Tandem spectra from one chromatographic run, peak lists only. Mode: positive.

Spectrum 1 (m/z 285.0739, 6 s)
- Intense (25-100%): 285.076
- Moderate (5-25%): 117.053
- Faint (0-5%): 89.030,91.048,104.054,116.004,116.066,116.958,124.001,127.836,193.094,259.077

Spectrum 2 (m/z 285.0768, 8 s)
- Intense (25-100%): 285.076
- Moderate (5-25%): 104.048,118.063,123.964
- Faint (0-5%): 90.986,116.045,117.069,125.006,128.016,152.056,179.068,193.101,242.060,256.870,259.061

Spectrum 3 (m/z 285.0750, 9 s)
- Intense (25-100%): 285.073
- Moderate (5-25%): 91.049,105.024,116.036,117.054,257.088
- Faint (0-5%): 104.059,110.884,116.140,118.060,119.009,119.119,131.051,140.101,143.053,167.096,194.081,259.084,270.052

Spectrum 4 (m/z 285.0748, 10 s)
- Intense (25-100%): 285.074
- Moderate (5-25%): 122.995,258.092
- Faint (0-5%): 91.046,105.029,113.007,117.051,117.957,119.070,125.009,127.025,138.989,156.037,206.086,228.043,241.100,249.065,256.077,256.203,257.109,259.061,269.041

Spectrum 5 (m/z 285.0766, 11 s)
- Intense (25-100%): 285.075
- Moderate (5-25%): 257.092
- Faint (0-5%): 100.991,114.928,117.085,118.069,123.009,123.109,156.030,178.070,222.109,239.051,255.056,259.934,260.220,270.916

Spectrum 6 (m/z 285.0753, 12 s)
- Intense (25-100%): 285.076
- Moderate (5-25%): 105.025
- Faint (0-5%): 116.961,117.054,173.928,193.092,255.070,255.754,256.034,257.135,258.096,259.089

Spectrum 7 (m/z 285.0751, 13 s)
- Intense (25-100%): 285.075
- Moderate (5-25%): 91.047,143.049,165.070,269.046
- Faint (0-5%): 104.973,107.082,119.067,127.916,128.068,144.073,163.006,164.943,166.873,253.095,257.103,258.070,264.292,283.269

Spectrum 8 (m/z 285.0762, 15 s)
- Intense (25-100%): 285.077
- Moderate (5-25%): 104.050,116.006,122.992
- Faint (0-5%): 91.048,113.998,117.056,119.076,125.017,127.002,151.041,236.147,243.049,257.079

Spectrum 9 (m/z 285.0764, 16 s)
- Intense (25-100%): 285.076
- Moderate (5-25%): 117.052,257.101
- Faint (0-5%): 118.063,131.062,136.002,144.070,156.043,258.092,265.000,283.332

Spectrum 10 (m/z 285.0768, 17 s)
- Intense (25-100%): 285.075
- Moderate (5-25%): 117.060,119.066
- Faint (0-5%): 98.991,118.058,125.012,126.013,127.011,143.055,154.027,257.079,258.081,262.936,269.049,270.103

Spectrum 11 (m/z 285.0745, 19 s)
- Intense (25-100%): 285.076
- Moderate (5-25%): 257.078
- Faint (0-5%): 77.103,109.031,117.048,118.069,119.088,125.024,139.010,142.048,143.058,144.089,154.036,155.039,186.948,219.933,254.026,258.940

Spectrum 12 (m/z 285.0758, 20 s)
- Intense (25-100%): 285.074
- Moderate (5-25%): 91.047
- Faint (0-5%): 106.066,116.063,117.054,118.060,125.014,129.145,156.036,168.040,169.060,221.118,257.072,259.068,260.091

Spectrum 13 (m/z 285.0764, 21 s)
- Intense (25-100%): 285.075
- Moderate (5-25%): 104.043,125.011,257.083
- Faint (0-5%): 99.004,108.928,116.045,117.043,154.019,241.185,257.975,269.053

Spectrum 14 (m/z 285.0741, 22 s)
- Intense (25-100%): 93.061,100.990,104.891,105.036,113.009,119.009,119.066,139.007,162.950,193.085,215.224,268.025
- Moderate (5-25%): 115.998,117.095,270.196,270.984

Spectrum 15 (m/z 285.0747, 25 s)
- Intense (25-100%): 285.074
- Moderate (5-25%): 98.994,125.008,257.087,269.048
- Faint (0-5%): 91.058,116.054,117.039,119.068,180.099,275.928

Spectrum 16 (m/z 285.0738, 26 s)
- Intense (25-100%): 285.075
- Moderate (5-25%): 117.050,125.027
- Faint (0-5%): 75.096,104.058,105.031,115.045,118.071,119.065,140.009,143.060,152.058,154.015,157.965,175.884,192.086,215.053,256.073,257.083,259.091,259.800

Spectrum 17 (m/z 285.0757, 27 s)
- Intense (25-100%): 285.076
- Faint (0-5%): 91.044,117.054,118.055,125.011,179.196,193.080,255.078,256.848,257.089,259.072

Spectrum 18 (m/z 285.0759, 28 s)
- Intense (25-100%): 285.077
- Moderate (5-25%): 118.062,125.009,257.086
- Faint (0-5%): 100.987,117.157,119.064,126.021,127.003,132.040,138.013,143.094,143.918,147.056,167.007,207.062,255.061,259.033,259.131

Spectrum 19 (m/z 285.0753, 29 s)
- Intense (25-100%): 285.072
- Moderate (5-25%): 117.051,257.092
- Faint (0-5%): 91.047,98.991,104.042,122.999,125.006,125.119,141.026,144.036,152.053,163.995,195.002,203.838,239.047,256.910,258.262

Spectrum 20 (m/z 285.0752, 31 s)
- Intense (25-100%): 285.076
- Faint (0-5%): 89.034,104.062,117.056,125.018,170.105,207.091,255.076,257.093,258.070,259.081,277.748

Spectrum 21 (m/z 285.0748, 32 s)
- Intense (25-100%): 285.074
- Moderate (5-25%): 118.059
- Faint (0-5%): 106.026,117.073,118.146,119.072,124.001,125.009,127.009,142.868,153.060,202.851,257.085

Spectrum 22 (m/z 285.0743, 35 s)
- Intense (25-100%): 285.075
- Moderate (5-25%): 118.060,125.011,127.008,144.060,153.075,249.097
- Faint (0-5%): 142.019,143.082,168.025,206.075,240.057,256.068,257.090,271.253

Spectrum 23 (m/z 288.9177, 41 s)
- Intense (25-100%): 111.108,120.962,278.709,287.062
- Moderate (5-25%): 190.078

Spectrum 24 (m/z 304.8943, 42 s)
- Intense (25-100%): 98.972,162.989
- Moderate (5-25%): 103.517,149.652

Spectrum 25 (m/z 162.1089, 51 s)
- Intense (25-100%): 102.083,103.037,153.071
- Moderate (5-25%): 60.315,106.244,147.411

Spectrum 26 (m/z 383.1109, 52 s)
- Intense (25-100%): 96.918,112.897,114.891,131.999,135.001,203.047,267.061,272.954,279.052,302.031,317.923,348.048,381.107
- Moderate (5-25%): 272.797,288.278,291.310,304.992,348.809

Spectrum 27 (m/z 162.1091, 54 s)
- Intense (25-100%): 103.036
- Moderate (5-25%): 101.079,102.094,116.063,162.110

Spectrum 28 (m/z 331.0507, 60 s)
- Intense (25-100%): 331.048
- Moderate (5-25%): 269.045
- Faint (0-5%): 251.034,271.747,286.022,287.056,305.891,329.161,329.360

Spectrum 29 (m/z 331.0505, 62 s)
- Intense (25-100%): 331.049
- Faint (0-5%): 97.071,126.011,130.045,245.049,269.036,287.044,305.069,311.116,315.050,329.093,329.283

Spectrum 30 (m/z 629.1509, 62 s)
- Intense (25-100%): 337.058
- Moderate (5-25%): 279.052,315.074,338.064
- Faint (0-5%): 339.060

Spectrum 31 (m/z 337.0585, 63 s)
- Intense (25-100%): 337.057
- Moderate (5-25%): 279.048
- Faint (0-5%): 93.988,97.069,102.060,179.870,269.044,276.120,278.920,280.020,288.082,293.058,293.146,295.054,305.055,312.356,335.204

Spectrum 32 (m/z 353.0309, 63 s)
- Intense (25-100%): 353.028
- Moderate (5-25%): 265.004,295.031,309.027
- Faint (0-5%): 251.029,265.939,293.029,329.318,339.013,351.082,351.369

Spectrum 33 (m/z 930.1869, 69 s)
- Intense (25-100%): 293.095,294.100,295.094,638.095,639.093,640.108,641.096
- Moderate (5-25%): 160.055,277.171,292.731,315.071,331.026,346.017,347.000,348.071,349.013,406.826,573.004,640.290,641.720,642.090,643.074,698.017,926.932
- Faint (0-5%): 293.746,294.325,294.803,296.091,383.948,607.158,639.583,639.704,641.552,642.576,642.700,645.852

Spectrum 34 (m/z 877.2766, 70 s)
- Intense (25-100%): 293.097,294.099
- Moderate (5-25%): 160.054,295.100
- Faint (0-5%): 132.067

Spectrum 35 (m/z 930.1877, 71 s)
- Intense (25-100%): 293.099,294.099,295.101,638.086,639.104,640.105
- Moderate (5-25%): 156.972,261.011,315.071,348.076,349.020,407.477,412.811,585.235,638.331,640.309,641.102
- Faint (0-5%): 293.789,347.018,637.847,638.852,639.561,641.276,649.101

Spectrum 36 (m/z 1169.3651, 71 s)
- Intense (25-100%): 293.095,585.184
- Moderate (5-25%): 294.098,586.187,877.271
- Faint (0-5%): 878.273

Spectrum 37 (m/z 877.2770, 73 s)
- Intense (25-100%): 293.096,294.096
- Moderate (5-25%): 295.103,296.097
- Faint (0-5%): 160.054

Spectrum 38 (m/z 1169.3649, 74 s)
- Intense (25-100%): 293.095,585.184
- Moderate (5-25%): 294.097,586.189,877.275
- Faint (0-5%): 878.275

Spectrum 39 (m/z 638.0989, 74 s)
- Intense (25-100%): 293.096
- Moderate (5-25%): 114.053,132.062,294.099
- Faint (0-5%): 160.052

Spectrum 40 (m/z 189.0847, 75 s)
- Intense (25-100%): 102.053
- Moderate (5-25%): 103.056,116.064
- Faint (0-5%): 109.934

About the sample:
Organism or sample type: Homo sapiens
Mass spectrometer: micrOTOF-Q II
Extract: acetonitrile-methanol (1:1)
Method: reverse phase C18, ESI positive, micrOTOF-Q II
Clinical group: COVID-19 (SARS-CoV-2), hospitalized
Material: blood
Title: Randomized clinical trial for the treatment of moderate to severe cases of the disease caused by the new coronavirus-2019 with chloroquine and placebo versus chloroquine and colchicine
Keywords: SARS-CoV-2, Covid-19, chloroquine, colchicine, CoronaMassKB
Accession: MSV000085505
